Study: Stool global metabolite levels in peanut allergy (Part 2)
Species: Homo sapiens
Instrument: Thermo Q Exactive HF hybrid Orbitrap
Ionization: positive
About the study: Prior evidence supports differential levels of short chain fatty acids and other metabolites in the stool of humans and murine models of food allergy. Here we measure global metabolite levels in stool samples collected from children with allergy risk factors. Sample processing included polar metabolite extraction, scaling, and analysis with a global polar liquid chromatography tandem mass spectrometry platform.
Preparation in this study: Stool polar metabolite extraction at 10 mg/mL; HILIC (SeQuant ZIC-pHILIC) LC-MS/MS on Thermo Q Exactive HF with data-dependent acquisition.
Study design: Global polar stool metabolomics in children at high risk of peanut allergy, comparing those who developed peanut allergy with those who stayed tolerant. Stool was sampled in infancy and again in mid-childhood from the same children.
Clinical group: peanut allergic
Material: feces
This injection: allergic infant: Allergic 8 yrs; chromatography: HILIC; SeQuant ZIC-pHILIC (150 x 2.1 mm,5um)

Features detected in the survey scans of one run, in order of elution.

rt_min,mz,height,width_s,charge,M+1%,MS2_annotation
11.32,90.0401,1.1e6,14,1,4,
11.34,279.1192,2.2e6,10,1,8,
11.34,262.1289,8.8e5,18,-,-,
11.36,279.1180,2.3e6,11,1,6,
11.39,190.0711,4.3e7,15,1,5,N-acetyl-dl-glutamic acid; C7H11NO5 [M+H]+
11.39,212.0536,1.4e6,13,-,-,
11.41,172.0608,1.4e6,13,1,6,
11.46,120.0659,4.1e6,13,-,-,
11.46,235.1807,2.0e6,29,-,-,C14H23N2O+
11.46,148.0968,1.2e6,19,-,-,
11.51,147.0766,4.8e7,14,1,4,
11.51,226.0710,1.7e6,12,1,8,
11.53,189.1235,5.8e7,16,1,6,
11.53,146.0926,5.6e6,13,1,2,
11.55,134.0816,1.4e6,34,-,-,C5H12NO3+
11.57,225.1234,5.7e7,15,1,8,
11.57,302.1333,9.0e5,24,1,14,C12H20N3O6+
11.60,190.1189,9.0e5,16,-,-,
11.63,157.0611,1.6e6,13,1,3,
11.63,148.0924,1.2e6,6,-,-,
11.63,176.0687,1.1e6,13,-,-,
11.63,148.0271,9.3e5,6,1,11,
11.65,175.0715,2.5e8,17,1,7,
11.65,192.1231,1.5e7,13,1,3,C8H18NO4+
11.65,80.0502,5.5e6,245,-,-,
11.65,148.0275,1.2e6,21,1,9,
11.68,175.0305,9.6e5,15,-,-,
11.71,132.0771,1.3e6,14,-,-,
11.71,149.0579,9.9e5,13,-,-,
11.72,290.1346,5.9e7,21,1,5,
11.72,235.1808,1.5e6,6,-,-,
11.75,148.0605,4.7e8,16,1,6,
11.75,130.0501,3.6e7,16,1,2,
11.75,84.0451,1.5e7,16,1,2,
11.75,175.1075,1.1e7,12,1,4,
11.75,102.0555,9.9e6,15,1,2,
11.75,264.1190,6.0e6,10,1,5,
11.75,291.1373,2.6e6,18,1,8,
11.75,154.0744,2.3e6,10,-,-,
11.75,170.0427,1.1e6,15,-,-,
11.75,270.1330,1.0e6,20,1,23,
11.75,248.1117,8.8e5,12,1,6,
11.75,266.1065,8.4e5,12,1,16,
11.77,148.0286,1.9e6,13,1,6,
11.85,235.1803,1.3e6,19,-,-,
11.85,322.1481,8.6e5,17,1,14,
11.90,104.0711,6.9e7,17,1,3,
11.90,87.0447,7.0e6,15,1,2,
11.90,188.0556,1.9e6,9,-,-,
11.92,118.0866,4.2e8,17,1,6,
11.92,101.0602,4.4e7,15,1,3,
11.92,100.0763,3.1e7,15,1,3,
11.92,86.0607,6.3e6,15,1,2,
11.92,119.0839,9.6e5,14,-,-,
11.99,116.0711,3.9e6,5,-,-,
11.99,118.0639,2.1e6,9,1,6,
12.01,118.1102,2.0e6,4,-,-,
12.03,134.0450,1.1e7,13,1,2,
12.03,118.0632,1.6e6,22,1,8,
12.10,76.0401,2.6e7,14,1,2,
12.10,176.0560,1.0e6,30,-,-,
12.14,236.1496,1.9e6,11,1,7,
12.16,106.0504,6.0e6,12,1,1,
12.16,89.1080,2.7e6,158,-,-,
12.16,72.0816,1.5e6,87,-,-,
12.16,110.0575,9.5e5,10,-,-,
12.20,134.0814,4.6e6,14,1,2,
12.22,120.0660,1.0e6,14,-,-,C4H10NO3+
12.27,198.0851,2.1e7,21,-,-,
12.29,176.1032,2.2e8,17,1,7,
12.29,159.0766,4.0e7,17,1,5,
12.29,113.0714,3.2e6,13,1,2,
12.29,351.1973,1.2e6,10,1,8,C12H27N6O6+
12.29,373.1817,9.5e5,13,1,8,C12H26N6NaO6+
12.31,177.1004,1.6e6,14,1,6,
12.31,351.1996,1.1e6,13,1,9,C12H27N6O6+
12.31,373.1793,8.6e5,14,1,9,C12H26N6NaO6+
12.43,80.0502,5.1e6,754,-,-,
12.46,247.1291,2.7e6,11,1,5,
12.50,222.1337,1.2e7,14,1,3,C9H20NO5+
12.52,168.0294,6.0e7,22,1,8,
12.52,185.0560,2.2e6,18,1,5,
12.52,190.0114,1.9e6,18,-,-,
12.64,218.1502,2.8e6,13,1,2,
12.66,134.0815,2.1e6,14,-,-,
12.71,162.0764,1.8e6,24,1,3,
12.77,234.0435,2.7e6,12,1,3,
12.77,266.1602,1.6e6,12,1,4,C11H24NO6+
12.88,180.0870,1.4e6,22,-,-,
12.92,408.1658,4.4e6,16,1,8,
13.05,146.1542,1.5e6,19,1,3,
13.16,218.1503,1.6e6,13,1,3,
13.37,144.1022,5.2e6,37,1,5,
13.48,72.0816,1.1e6,85,-,-,
13.53,247.1403,2.6e6,13,1,3,
13.81,159.1494,3.8e6,25,1,5,
14.01,144.9824,9.8e5,890,1,2,
14.12,132.1386,1.2e6,21,1,2,
14.21,128.9538,1.2e6,68,-,-,
14.47,234.0774,1.5e6,104,-,-,
14.53,212.1393,1.2e6,29,-,-,
15.04,145.1337,6.4e6,27,1,5,
15.27,76.0765,1.5e6,31,1,2,
15.36,148.0606,1.9e6,5,-,-,
15.41,188.1157,3.7e6,15,2,14,
15.58,89.1080,1.3e6,233,1,2,
15.68,148.0606,1.5e6,5,-,-,
15.68,116.0710,1.4e6,5,1,1,
15.73,114.0918,3.0e6,36,-,-,
15.75,131.1181,1.7e7,24,1,6,
15.75,104.1075,8.3e6,27,1,4,
15.85,74.0972,5.6e6,27,1,4,
16.03,90.0920,2.5e6,36,1,2,
16.16,175.1443,2.9e6,18,1,4,
16.41,265.1119,7.7e6,48,1,7,Thiamine; C12H17N4OS [M]+
16.43,234.0773,1.8e6,108,-,-,
16.43,203.1506,1.7e6,21,1,3,
16.85,147.1131,1.0e6,20,-,-,
17.02,182.1026,4.7e6,35,1,3,
17.02,138.0915,3.8e6,48,1,5,
17.04,121.0652,3.3e6,47,-,-,C8H9O+
17.26,189.1599,1.0e7,22,1,8,
17.28,148.0606,1.2e6,9,-,-,
17.54,116.0710,6.1e6,28,-,-,
17.54,115.0871,1.4e6,26,-,-,
17.60,133.0974,1.9e7,27,1,5,
17.60,185.1399,2.5e6,26,1,3,
18.06,132.1022,2.2e6,78,1,2,C6H14NO2+
18.16,161.1287,3.0e6,25,1,3,
18.38,120.1023,3.2e6,30,1,2,
18.57,128.9538,2.1e6,221,-,-,
18.57,123.0407,9.0e5,331,-,-,
18.62,178.1076,1.9e6,27,1,3,
18.62,72.0816,1.1e6,216,-,-,
18.85,112.0874,1.7e7,56,1,5,
18.85,95.0610,1.5e6,43,-,-,
18.87,72.0816,2.0e6,33,1,3,
19.00,86.0971,2.1e6,46,-,-,
19.22,191.0770,1.1e6,35,-,-,
19.28,147.1129,1.1e8,25,1,7,
19.28,130.0865,1.7e7,25,-,-,
19.30,191.1028,2.5e6,21,-,-,
19.34,155.1271,1.8e6,22,-,-,
19.36,212.0952,1.3e7,44,-,-,
19.36,169.0949,5.8e6,29,-,-,
19.36,84.0815,5.0e6,34,-,-,
19.36,132.1133,2.4e6,26,1,2,
19.36,149.1173,9.2e5,38,-,-,
19.59,102.0919,9.3e5,33,1,3,
19.63,146.1179,1.7e6,31,-,-,
19.93,162.1127,1.1e6,23,1,3,
20.32,100.1126,3.5e6,62,-,-,
20.34,175.1192,2.0e7,31,1,6,
20.42,185.1274,1.2e7,32,-,-,
20.56,128.9538,2.1e6,213,1,1,
23.66,139.0181,2.2e6,891,1,2,
23.66,164.0671,9.5e5,803,-,-,
23.70,188.1760,4.6e6,297,-,-,
24.47,123.0407,1.0e6,482,-,-,
24.68,132.1022,8.4e5,194,-,-,
25.81,103.1236,2.6e6,347,-,-,
25.81,86.0972,1.9e6,359,-,-,
26.34,128.9538,5.0e6,122,1,0,
26.34,168.9463,1.3e6,120,-,-,
27.23,144.9277,1.3e6,16,-,-,
27.32,84.9120,1.4e6,26,-,-,
27.49,78.9564,1.6e6,58,-,-,
27.58,160.9015,6.6e6,43,1,0,
27.58,250.0511,2.5e6,52,-,-,
27.64,79.9904,2.8e6,28,1,1,
27.68,176.8755,4.4e7,25,1,1,
27.68,94.9302,4.1e7,31,-,-,
27.68,96.9283,7.0e6,29,-,-,
27.68,138.9196,4.6e6,28,1,1,
27.68,338.8320,3.5e6,18,1,2,
27.68,276.8317,3.4e6,16,1,1,
27.68,232.8420,2.3e6,20,-,-,
27.68,238.8760,9.1e5,16,1,1,
28.38,144.9277,1.1e6,33,-,-,
